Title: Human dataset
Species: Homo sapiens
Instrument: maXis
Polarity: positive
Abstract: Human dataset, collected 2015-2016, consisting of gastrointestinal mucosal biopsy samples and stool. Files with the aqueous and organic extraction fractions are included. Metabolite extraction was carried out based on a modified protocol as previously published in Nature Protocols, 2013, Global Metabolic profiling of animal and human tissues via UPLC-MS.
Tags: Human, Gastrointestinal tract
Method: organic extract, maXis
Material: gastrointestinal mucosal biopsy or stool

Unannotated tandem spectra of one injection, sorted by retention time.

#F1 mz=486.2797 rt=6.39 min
Peak m/z | 120.960 | 136.925 | 145.994 | 154.937 | 172.947 | 176.985 | 192.950 | 210.958 | 280.291 | 292.288 | 363.270 | 425.228 | 441.194 | 443.239 | 444.243 | 459.200 | 460.210 | 486.279
int | 10 | 20 | 6 | 6 | 6 | 44 | 7 | 8 | 6 | 7 | 8 | 32 | 10 | 100 | 30 | 25 | 8 | 17

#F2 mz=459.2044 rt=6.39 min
Peak m/z | 71.967 | 135.077 | 136.928 | 138.121 | 139.004 | 140.063 | 154.929 | 196.196 | 210.218 | 213.025 | 278.100 | 282.293 | 292.288 | 310.301 | 390.263 | 441.064 | 444.745 | 446.290
int | 7 | 9 | 8 | 14 | 7 | 7 | 7 | 8 | 8 | 8 | 8 | 7 | 100 | 21 | 8 | 8 | 8 | 10

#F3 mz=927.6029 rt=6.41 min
Peak m/z | 155.005 | 173.019 | 198.049 | 292.293 | 293.296 | 310.303 | 311.308 | 390.268 | 421.261 | 446.296 | 447.295 | 464.305 | 465.307 | 466.313
int | 4 | 2 | 3 | 21 | 8 | 13 | 4 | 4 | 3 | 13 | 4 | 100 | 27 | 5

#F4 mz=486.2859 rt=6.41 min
Peak m/z | 120.964 | 136.928 | 145.992 | 176.988 | 192.952 | 194.997 | 311.307 | 363.279 | 363.354 | 425.230 | 441.201 | 443.244 | 444.245 | 459.207 | 460.212 | 477.214 | 477.243 | 486.293
int | 7 | 13 | 18 | 34 | 13 | 11 | 9 | 6 | 7 | 11 | 9 | 100 | 32 | 25 | 7 | 12 | 7 | 19

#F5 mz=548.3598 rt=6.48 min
Peak m/z | 104.104 | 124.996 | 125.016 | 166.057 | 184.069 | 185.071 | 240.098 | 291.257 | 292.289 | 310.299 | 365.302 | 411.305 | 441.200 | 459.210 | 478.318 | 530.349 | 531.342 | 548.361
int | 20 | 8 | 4 | 3 | 100 | 6 | 3 | 3 | 2 | 3 | 8 | 3 | 3 | 3 | 3 | 5 | 2 | 22

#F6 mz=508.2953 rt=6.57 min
Peak m/z | 124.996 | 150.942 | 168.954 | 169.024 | 181.019 | 184.070 | 192.950 | 206.971 | 210.961 | 227.199 | 280.296 | 366.304 | 367.275 | 452.306 | 464.200 | 477.217 | 495.222 | 506.432
int | 19 | 15 | 13 | 13 | 17 | 100 | 16 | 15 | 19 | 13 | 22 | 16 | 15 | 14 | 15 | 27 | 18 | 13

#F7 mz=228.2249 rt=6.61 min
Peak m/z | 100.932 | 112.046 | 116.942 | 118.915 | 119.962 | 126.965 | 141.008 | 142.950 | 143.974 | 149.068 | 157.092 | 165.064 | 169.093 | 171.120 | 186.211 | 211.055 | 219.133 | 228.223
int | 8 | 8 | 9 | 12 | 7 | 9 | 7 | 8 | 8 | 8 | 8 | 8 | 7 | 7 | 8 | 7 | 8 | 100

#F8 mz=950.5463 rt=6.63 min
Peak m/z | 106.045 | 155.005 | 173.013 | 184.067 | 260.042 | 267.260 | 341.294 | 342.298 | 343.299 | 354.291 | 421.255 | 422.262 | 447.231 | 508.287 | 524.353 | 525.362 | 526.297 | 527.298
int | 11 | 12 | 7 | 33 | 8 | 7 | 100 | 30 | 5 | 9 | 27 | 7 | 6 | 15 | 15 | 6 | 20 | 10

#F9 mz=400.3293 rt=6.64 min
Peak m/z | 85.028 | 115.958 | 124.996 | 129.073 | 136.929 | 144.096 | 145.098 | 163.011 | 239.228 | 243.926 | 257.237 | 295.187 | 296.187 | 321.200 | 339.207 | 341.258 | 342.262 | 400.328
int | 6 | 8 | 8 | 11 | 9 | 18 | 7 | 9 | 8 | 6 | 9 | 9 | 6 | 8 | 10 | 23 | 6 | 100

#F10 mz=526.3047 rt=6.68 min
Peak m/z | 95.083 | 98.980 | 106.047 | 109.098 | 155.007 | 173.017 | 184.069 | 185.073 | 186.072 | 260.047 | 267.262 | 308.288 | 341.299 | 342.303 | 343.303 | 354.293 | 355.293 | 421.259
int | 3 | 12 | 11 | 4 | 20 | 12 | 58 | 7 | 6 | 5 | 5 | 3 | 100 | 24 | 4 | 14 | 5 | 3

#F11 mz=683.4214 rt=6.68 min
Peak m/z | 105.068 | 119.079 | 162.109 | 184.068 | 185.066 | 186.068 | 255.126 | 304.149 | 341.301 | 372.716 | 391.278 | 409.072 | 409.124 | 419.170 | 425.315 | 498.750 | 597.312 | 683.423
int | 1 | 2 | 2 | 7 | 2 | 1 | 1 | 1 | 1 | 2 | 1 | 2 | 1 | 2 | 2 | 1 | 2 | 100

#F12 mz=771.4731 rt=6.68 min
Peak m/z | 104.103 | 153.053 | 177.110 | 184.070 | 185.072 | 186.072 | 247.203 | 267.260 | 341.298 | 357.136 | 419.176 | 511.359 | 547.392 | 600.681 | 627.520 | 629.533 | 714.354 | 771.473
int | 3 | 5 | 4 | 51 | 5 | 4 | 3 | 4 | 4 | 3 | 3 | 6 | 3 | 3 | 3 | 8 | 3 | 100

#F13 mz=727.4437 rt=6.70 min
Peak m/z | 97.095 | 121.093 | 181.073 | 184.068 | 265.247 | 292.229 | 310.307 | 317.201 | 337.267 | 339.281 | 340.290 | 341.296 | 342.301 | 387.232 | 490.801 | 505.382 | 587.535 | 727.442
int | 1 | 2 | 2 | 4 | 1 | 1 | 1 | 1 | 3 | 3 | 1 | 1 | 1 | 2 | 1 | 2 | 1 | 100

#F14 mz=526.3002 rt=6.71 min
Peak m/z | 98.981 | 104.104 | 109.097 | 124.999 | 155.006 | 173.017 | 184.068 | 185.071 | 258.102 | 267.257 | 268.262 | 341.295 | 341.352 | 342.301 | 354.289 | 506.345 | 507.355 | 524.356
int | 6 | 13 | 9 | 9 | 20 | 6 | 100 | 16 | 7 | 8 | 5 | 84 | 5 | 21 | 8 | 6 | 5 | 25

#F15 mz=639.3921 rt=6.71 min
Peak m/z | 124.993 | 133.855 | 142.054 | 146.976 | 178.123 | 184.067 | 184.105 | 185.074 | 199.089 | 291.220 | 391.184 | 478.216 | 495.229 | 496.959 | 553.286 | 567.313 | 636.381 | 639.392
int | 1 | 2 | 2 | 1 | 2 | 15 | 2 | 2 | 1 | 1 | 2 | 1 | 2 | 1 | 1 | 1 | 1 | 100

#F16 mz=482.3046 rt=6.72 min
Peak m/z | 98.979 | 155.002 | 173.011 | 216.052 | 267.254 | 310.294 | 311.298 | 341.289 | 342.291 | 343.293
int | 3 | 6 | 3 | 3 | 2 | 24 | 5 | 100 | 31 | 3

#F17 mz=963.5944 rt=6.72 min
Peak m/z | 216.052 | 310.295 | 341.288 | 342.291 | 343.294 | 421.249 | 464.290 | 465.293 | 482.301 | 483.303 | 484.305
int | 6 | 6 | 90 | 18 | 2 | 8 | 26 | 7 | 100 | 24 | 4

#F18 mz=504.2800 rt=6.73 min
Peak m/z | 120.960 | 136.924 | 145.989 | 176.980 | 194.992 | 290.921 | 308.929 | 341.287 | 342.291 | 381.275 | 443.229 | 444.233 | 461.239 | 462.244 | 463.243 | 477.205 | 478.205 | 504.278
int | 7 | 5 | 3 | 6 | 19 | 4 | 7 | 36 | 9 | 8 | 17 | 4 | 100 | 23 | 4 | 11 | 4 | 11

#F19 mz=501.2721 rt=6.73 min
Peak m/z | 120.960 | 136.923 | 192.946 | 194.991 | 290.918 | 308.928 | 341.287 | 342.289 | 346.943 | 364.951 | 381.277 | 443.229 | 459.192 | 461.239 | 462.241 | 477.203 | 478.208 | 495.212
int | 9 | 10 | 8 | 15 | 22 | 14 | 56 | 10 | 6 | 7 | 8 | 23 | 12 | 100 | 10 | 29 | 11 | 14

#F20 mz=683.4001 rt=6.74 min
Peak m/z | 151.066 | 184.061 | 200.093 | 259.098 | 302.294 | 306.223 | 341.296 | 421.183 | 424.986 | 425.301 | 426.315 | 436.022 | 463.223 | 575.165 | 597.288 | 598.286 | 663.439 | 683.400
int | 1 | 5 | 1 | 1 | 1 | 1 | 1 | 1 | 1 | 1 | 1 | 1 | 1 | 1 | 1 | 1 | 1 | 100

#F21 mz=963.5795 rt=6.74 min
Peak m/z | 216.048 | 310.289 | 341.283 | 342.285 | 343.287 | 421.242 | 422.246 | 464.282 | 465.285 | 482.293 | 483.295 | 484.297
int | 6 | 6 | 100 | 21 | 2 | 9 | 2 | 27 | 6 | 87 | 23 | 4

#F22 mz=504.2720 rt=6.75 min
Peak m/z | 120.956 | 136.921 | 145.987 | 192.944 | 194.989 | 290.914 | 341.281 | 342.284 | 364.944 | 381.268 | 443.222 | 444.227 | 459.188 | 461.232 | 462.235 | 463.236 | 477.195 | 504.269
int | 4 | 7 | 5 | 4 | 13 | 6 | 40 | 12 | 6 | 5 | 15 | 5 | 6 | 100 | 20 | 4 | 9 | 10

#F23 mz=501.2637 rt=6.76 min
Peak m/z | 136.920 | 192.942 | 194.989 | 210.953 | 290.912 | 308.924 | 341.281 | 342.280 | 346.937 | 364.945 | 381.270 | 443.221 | 459.186 | 461.231 | 462.238 | 477.195 | 478.197 | 495.203
int | 16 | 8 | 11 | 12 | 16 | 12 | 69 | 10 | 10 | 10 | 8 | 15 | 17 | 100 | 11 | 34 | 11 | 12

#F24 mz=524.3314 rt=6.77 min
Peak m/z | 104.098 | 124.990 | 166.048 | 184.059 | 185.062 | 258.089 | 341.278 | 506.321 | 524.331
int | 18 | 6 | 2 | 100 | 5 | 3 | 5 | 5 | 19

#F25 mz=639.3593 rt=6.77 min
Peak m/z | 104.102 | 124.990 | 184.058 | 185.061 | 477.190 | 524.327 | 639.359
int | 1 | 2 | 58 | 5 | 2 | 2 | 100

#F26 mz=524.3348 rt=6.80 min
Peak m/z | 104.099 | 124.990 | 166.049 | 184.060 | 185.061 | 258.090 | 341.278 | 506.321 | 524.332
int | 33 | 11 | 3 | 100 | 9 | 5 | 6 | 7 | 24

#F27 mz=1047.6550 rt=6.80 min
Peak m/z | 104.098 | 184.059 | 506.320 | 524.331 | 525.334 | 526.336 | 1047.655
int | 11 | 23 | 6 | 100 | 26 | 4 | 13

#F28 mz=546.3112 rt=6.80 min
Peak m/z | 104.098 | 105.101 | 133.074 | 146.969 | 165.077 | 177.098 | 184.059 | 247.186 | 291.208 | 341.278 | 342.280 | 443.216 | 487.242 | 488.244 | 489.247 | 506.320 | 546.310
int | 27 | 2 | 3 | 21 | 3 | 2 | 3 | 5 | 4 | 21 | 5 | 3 | 100 | 25 | 4 | 2 | 17

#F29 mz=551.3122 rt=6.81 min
Peak m/z | 104.098 | 124.988 | 154.998 | 173.007 | 184.058 | 240.079 | 281.986 | 293.261 | 367.291 | 368.294 | 380.284 | 465.207 | 489.247 | 506.321 | 507.326 | 524.224 | 524.330 | 551.312
int | 3 | 1 | 3 | 3 | 8 | 1 | 1 | 2 | 17 | 5 | 3 | 2 | 2 | 2 | 1 | 2 | 2 | 100

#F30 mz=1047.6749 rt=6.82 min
Peak m/z | 104.100 | 184.062 | 506.331 | 524.341 | 525.344 | 526.345 | 1047.675
int | 16 | 29 | 6 | 100 | 29 | 4 | 13

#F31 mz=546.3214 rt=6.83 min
Peak m/z | 104.100 | 121.057 | 133.077 | 146.972 | 147.069 | 165.081 | 177.101 | 184.062 | 209.104 | 247.190 | 291.214 | 341.286 | 342.285 | 403.211 | 487.251 | 488.253 | 529.333 | 546.320
int | 32 | 5 | 7 | 25 | 6 | 10 | 5 | 7 | 3 | 16 | 12 | 17 | 6 | 4 | 100 | 23 | 4 | 18

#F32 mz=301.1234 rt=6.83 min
Peak m/z | 104.100 | 112.983 | 118.912 | 124.993 | 136.922 | 148.085 | 154.933 | 158.035 | 162.935 | 180.949 | 184.062 | 192.945 | 197.127 | 203.140 | 207.990 | 296.034 | 299.325 | 301.122
int | 26 | 32 | 19 | 28 | 30 | 13 | 18 | 15 | 31 | 21 | 100 | 25 | 12 | 12 | 12 | 15 | 16 | 20

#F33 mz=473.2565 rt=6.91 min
Peak m/z | 95.084 | 134.978 | 150.944 | 168.953 | 176.988 | 209.015 | 262.938 | 265.249 | 339.283 | 340.284 | 341.304 | 361.263 | 379.277 | 380.278 | 441.235 | 442.242 | 455.245 | 473.255
int | 2 | 20 | 2 | 3 | 3 | 11 | 2 | 3 | 33 | 8 | 2 | 4 | 6 | 3 | 4 | 3 | 6 | 100

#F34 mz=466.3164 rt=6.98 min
Peak m/z | 155.005 | 169.021 | 294.307 | 295.310 | 296.313 | 312.317 | 313.318 | 339.280 | 392.281 | 393.281 | 448.304 | 449.305 | 463.289 | 464.292 | 466.315
int | 11 | 2 | 100 | 25 | 4 | 35 | 8 | 5 | 9 | 3 | 6 | 3 | 7 | 6 | 15

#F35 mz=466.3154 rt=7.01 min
Peak m/z | 155.004 | 294.306 | 295.308 | 296.311 | 312.315 | 313.318 | 392.279 | 448.302 | 466.313
int | 6 | 100 | 20 | 2 | 24 | 6 | 6 | 7 | 10

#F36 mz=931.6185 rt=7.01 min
Peak m/z | 155.004 | 198.045 | 294.304 | 295.309 | 312.314 | 313.318 | 392.278 | 423.269 | 448.302 | 449.306 | 466.313 | 467.315 | 468.316
int | 3 | 2 | 21 | 4 | 16 | 4 | 5 | 3 | 12 | 3 | 100 | 26 | 5

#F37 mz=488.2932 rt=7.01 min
Peak m/z | 136.924 | 145.992 | 176.986 | 192.948 | 194.995 | 234.899 | 290.921 | 294.304 | 312.314 | 346.945 | 364.958 | 365.293 | 445.252 | 446.254 | 461.216 | 462.218 | 479.226 | 488.290
int | 13 | 10 | 32 | 14 | 10 | 6 | 6 | 10 | 14 | 6 | 8 | 8 | 100 | 22 | 10 | 7 | 11 | 11

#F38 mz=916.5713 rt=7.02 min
Peak m/z | 155.005 | 198.042 | 294.303 | 295.305 | 312.314 | 313.318 | 392.273 | 448.299 | 449.306 | 466.313 | 467.314 | 468.314
int | 4 | 4 | 20 | 7 | 15 | 3 | 6 | 12 | 3 | 100 | 22 | 4

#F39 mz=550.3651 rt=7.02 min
Peak m/z | 104.103 | 105.105 | 124.994 | 166.055 | 184.066 | 185.069 | 258.100 | 367.306 | 461.218 | 532.357 | 533.362 | 550.366
int | 22 | 2 | 5 | 2 | 100 | 7 | 4 | 5 | 2 | 5 | 4 | 19

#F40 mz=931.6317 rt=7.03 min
Peak m/z | 142.022 | 155.006 | 198.047 | 294.309 | 295.312 | 312.319 | 313.322 | 392.282 | 448.309 | 449.311 | 466.319 | 467.322 | 468.324
int | 2 | 6 | 3 | 30 | 7 | 20 | 5 | 5 | 16 | 4 | 100 | 24 | 4

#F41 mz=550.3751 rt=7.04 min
Peak m/z | 104.105 | 124.996 | 166.058 | 184.069 | 185.072 | 186.074 | 258.103 | 367.312 | 461.227 | 532.364 | 550.373
int | 26 | 6 | 4 | 100 | 8 | 2 | 5 | 5 | 2 | 6 | 26

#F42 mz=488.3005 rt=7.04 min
Peak m/z | 136.928 | 176.988 | 192.952 | 194.996 | 210.964 | 252.911 | 294.304 | 308.935 | 313.328 | 365.293 | 427.247 | 445.259 | 446.264 | 447.261 | 461.226 | 462.231 | 479.223 | 488.295
int | 8 | 41 | 10 | 6 | 11 | 7 | 12 | 7 | 7 | 6 | 12 | 100 | 26 | 7 | 11 | 9 | 9 | 9

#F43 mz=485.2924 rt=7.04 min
Peak m/z | 136.927 | 154.941 | 176.987 | 192.953 | 210.962 | 228.969 | 290.927 | 294.309 | 295.307 | 308.938 | 312.320 | 341.299 | 427.250 | 443.215 | 445.259 | 446.257 | 461.225 | 479.232
int | 24 | 11 | 40 | 16 | 14 | 17 | 13 | 29 | 11 | 11 | 23 | 18 | 11 | 13 | 100 | 20 | 32 | 16

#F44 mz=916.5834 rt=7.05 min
Peak m/z | 142.021 | 155.006 | 184.067 | 294.308 | 295.310 | 312.318 | 313.320 | 314.320 | 392.282 | 423.277 | 448.310 | 449.312 | 466.318 | 467.325 | 468.322
int | 2 | 3 | 8 | 22 | 5 | 23 | 4 | 2 | 4 | 5 | 10 | 7 | 100 | 26 | 4

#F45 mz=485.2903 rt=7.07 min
Peak m/z | 119.048 | 121.065 | 137.055 | 140.067 | 176.987 | 184.066 | 198.049 | 273.083 | 294.308 | 308.935 | 311.306 | 341.296 | 342.302 | 364.956 | 445.255 | 446.256 | 461.218 | 479.244
int | 14 | 24 | 14 | 16 | 85 | 25 | 19 | 14 | 29 | 14 | 17 | 84 | 45 | 21 | 100 | 17 | 26 | 20

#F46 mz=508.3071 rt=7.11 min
Peak m/z | 97.092 | 104.099 | 124.990 | 135.109 | 142.017 | 154.998 | 166.051 | 173.007 | 181.014 | 184.061 | 240.083 | 336.302 | 337.305 | 341.275 | 367.297 | 368.298 | 447.253 | 508.307
int | 5 | 13 | 22 | 6 | 6 | 10 | 9 | 7 | 8 | 47 | 9 | 16 | 8 | 8 | 100 | 26 | 6 | 10

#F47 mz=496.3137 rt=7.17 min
Peak m/z | 98.978 | 104.104 | 112.993 | 121.094 | 155.004 | 169.015 | 184.063 | 185.071 | 198.039 | 265.249 | 284.120 | 313.247 | 321.194 | 324.308 | 355.301 | 356.303 | 357.307 | 496.313
int | 6 | 7 | 6 | 5 | 5 | 7 | 25 | 6 | 10 | 5 | 5 | 6 | 6 | 32 | 100 | 18 | 8 | 6

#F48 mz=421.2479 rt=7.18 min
Peak m/z | 96.090 | 98.978 | 112.993 | 124.992 | 155.001 | 163.009 | 169.016 | 177.997 | 184.061 | 247.228 | 265.235 | 321.196 | 339.199 | 339.245 | 343.170 | 345.681 | 378.167 | 419.255
int | 8 | 36 | 32 | 11 | 100 | 14 | 57 | 8 | 16 | 18 | 22 | 16 | 25 | 8 | 11 | 8 | 8 | 53

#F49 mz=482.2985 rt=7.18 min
Peak m/z | 95.080 | 107.077 | 141.052 | 142.021 | 155.002 | 163.989 | 184.062 | 216.081 | 221.139 | 277.978 | 309.328 | 310.295 | 311.295 | 320.159 | 333.044 | 339.272 | 341.285 | 342.288
int | 15 | 7 | 7 | 7 | 9 | 8 | 15 | 8 | 8 | 8 | 7 | 33 | 11 | 9 | 7 | 10 | 100 | 18

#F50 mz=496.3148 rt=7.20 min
Peak m/z | 95.081 | 109.098 | 155.000 | 173.013 | 184.028 | 184.063 | 189.088 | 216.050 | 299.277 | 324.307 | 324.399 | 325.313 | 339.197 | 355.301 | 356.308 | 357.310 | 457.185 | 496.313
int | 13 | 5 | 12 | 7 | 6 | 24 | 5 | 5 | 6 | 15 | 6 | 6 | 5 | 100 | 28 | 8 | 8 | 6

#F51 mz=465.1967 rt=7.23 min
Peak m/z | 149.117 | 161.079 | 184.059 | 202.988 | 292.276 | 294.290 | 295.295 | 309.099 | 310.097 | 312.297 | 327.254 | 392.257 | 409.141 | 410.137 | 448.281 | 463.188 | 463.266 | 465.196
int | 4 | 6 | 3 | 4 | 3 | 28 | 4 | 5 | 4 | 15 | 3 | 3 | 14 | 8 | 5 | 4 | 8 | 100

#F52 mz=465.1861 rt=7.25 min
Peak m/z | 154.992 | 161.077 | 184.058 | 202.986 | 294.283 | 295.286 | 309.085 | 310.088 | 312.289 | 353.075 | 354.076 | 379.124 | 409.129 | 409.195 | 410.131 | 463.177 | 463.249 | 465.185
int | 2 | 2 | 2 | 2 | 16 | 3 | 5 | 2 | 5 | 2 | 2 | 4 | 23 | 2 | 4 | 2 | 2 | 100

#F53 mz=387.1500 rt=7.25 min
Peak m/z | 133.053 | 135.068 | 147.976 | 156.990 | 170.034 | 174.996 | 175.992 | 179.991 | 184.050 | 191.003 | 193.000 | 201.060 | 227.021 | 231.055 | 245.122 | 284.757 | 305.012 | 331.091
int | 14 | 13 | 14 | 13 | 13 | 100 | 19 | 14 | 20 | 16 | 13 | 14 | 16 | 16 | 13 | 15 | 14 | 38

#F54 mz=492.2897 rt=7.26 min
Peak m/z | 98.974 | 104.095 | 129.013 | 154.992 | 176.000 | 184.051 | 224.950 | 320.295 | 321.300 | 332.095 | 337.165 | 338.304 | 339.190 | 339.307 | 355.276 | 388.156 | 418.256 | 419.258
int | 12 | 6 | 6 | 7 | 6 | 15 | 6 | 100 | 30 | 8 | 8 | 26 | 7 | 7 | 8 | 7 | 13 | 7

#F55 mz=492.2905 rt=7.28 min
Peak m/z | 122.091 | 126.108 | 142.008 | 149.114 | 155.002 | 166.897 | 188.054 | 198.062 | 280.930 | 320.295 | 321.302 | 337.167 | 338.304 | 355.177 | 374.184 | 379.408 | 385.784 | 492.287
int | 11 | 10 | 10 | 10 | 10 | 10 | 10 | 10 | 10 | 100 | 13 | 17 | 23 | 17 | 10 | 12 | 11 | 34

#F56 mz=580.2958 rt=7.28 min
Peak m/z | 109.090 | 113.049 | 115.026 | 142.070 | 171.047 | 184.054 | 189.053 | 208.998 | 252.001 | 294.282 | 301.112 | 307.265 | 341.263 | 392.249 | 393.256 | 439.294 | 440.302 | 441.308
int | 14 | 16 | 27 | 15 | 19 | 14 | 75 | 11 | 11 | 50 | 19 | 29 | 21 | 71 | 23 | 100 | 17 | 16

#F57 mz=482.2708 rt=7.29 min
Peak m/z | 97.094 | 119.072 | 126.935 | 137.003 | 147.065 | 160.894 | 165.938 | 249.228 | 269.801 | 293.145 | 309.088 | 309.301 | 310.275 | 339.251 | 340.252 | 341.267 | 342.267 | 366.674
int | 9 | 14 | 10 | 9 | 9 | 8 | 8 | 9 | 9 | 10 | 8 | 10 | 26 | 26 | 8 | 100 | 21 | 9

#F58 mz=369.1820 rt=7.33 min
Peak m/z | 103.046 | 105.062 | 107.077 | 117.061 | 119.077 | 120.079 | 131.074 | 133.055 | 135.072 | 136.074 | 159.105
int | 2 | 5 | 11 | 4 | 100 | 8 | 4 | 15 | 11 | 2 | 5

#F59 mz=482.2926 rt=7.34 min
Peak m/z | 98.043 | 119.074 | 155.002 | 173.004 | 198.995 | 223.047 | 308.310 | 309.312 | 310.289 | 326.318 | 339.267 | 341.282 | 342.285 | 342.333 | 343.300 | 375.979 | 462.303 | 480.312
int | 9 | 9 | 12 | 9 | 9 | 8 | 31 | 21 | 18 | 21 | 8 | 100 | 12 | 12 | 8 | 8 | 9 | 11

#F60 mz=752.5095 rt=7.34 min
Peak m/z | 119.077 | 120.080 | 129.045 | 133.057 | 157.089 | 163.140 | 184.060 | 185.064 | 185.121 | 294.293 | 307.277 | 361.249 | 362.250 | 369.182 | 370.183 | 381.273 | 392.270 | 504.315
int | 100 | 14 | 11 | 16 | 11 | 12 | 53 | 19 | 13 | 13 | 19 | 70 | 20 | 98 | 42 | 11 | 29 | 11
